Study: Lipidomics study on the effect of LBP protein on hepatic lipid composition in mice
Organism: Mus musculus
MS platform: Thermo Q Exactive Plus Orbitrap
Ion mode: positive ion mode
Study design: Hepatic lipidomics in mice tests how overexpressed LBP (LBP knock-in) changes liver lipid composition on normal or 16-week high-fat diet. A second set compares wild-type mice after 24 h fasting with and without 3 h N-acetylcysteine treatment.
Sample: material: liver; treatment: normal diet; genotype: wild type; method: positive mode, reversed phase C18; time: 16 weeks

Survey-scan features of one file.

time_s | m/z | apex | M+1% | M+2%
587 | 226.9526 | 4.7e5 | - | -
587 | 810.5071 | 3.9e5 | 47 | -
587 | 750.5474 | 2.9e5 | - | -
587 | 742.5785 | 2.0e5 | 59 | -
587 | 661.4836 | 1.1e5 | - | -
587 | 372.8838 | 9.0e4 | - | -
587 | 362.9278 | 8.8e4 | - | -
587 | 430.9159 | 8.4e4 | - | -
587 | 272.9456 | 7.6e4 | - | -
587 | 440.8717 | 7.0e4 | - | -
587 | 518.3723 | 6.2e4 | - | -
587 | 530.4080 | 5.9e4 | - | -
589 | 788.5225 | 8.8e5 | 46 | -
589 | 637.4842 | 2.7e5 | - | -
589 | 632.5291 | 1.8e5 | - | -
589 | 878.4933 | 1.4e5 | 44 | -
589 | 878.8180 | 1.0e5 | - | -
589 | 278.8944 | 8.4e4 | - | -
589 | 853.8085 | 7.7e4 | - | -
589 | 366.8666 | 6.9e4 | - | -
589 | 418.8818 | 6.3e4 | - | -
589 | 469.3552 | 6.0e4 | - | -
590 | 816.5939 | 4.0e5 | 46 | -
590 | 932.6265 | 2.8e5 | 56 | -
590 | 818.2835 | 2.3e5 | - | -
590 | 937.5834 | 1.8e5 | - | -
590 | 655.5702 | 1.7e5 | - | -
590 | 350.8941 | 7.8e4 | - | -
592 | 911.5667 | 7.0e5 | 55 | -
592 | 862.5592 | 4.2e5 | 53 | -
592 | 933.5467 | 2.6e5 | - | -
592 | 820.6250 | 1.8e5 | - | -
592 | 930.5501 | 9.8e4 | - | -
592 | 980.2833 | 6.8e4 | - | -
593 | 798.6045 | 9.6e5 | 50 | 14
593 | 734.5730 | 9.5e5 | - | -
593 | 906.6104 | 9.3e5 | 63 | 17
593 | 629.5544 | 8.3e5 | 54 | -
593 | 889.5840 | 3.9e5 | 52 | -
593 | 744.5496 | 3.7e5 | - | -
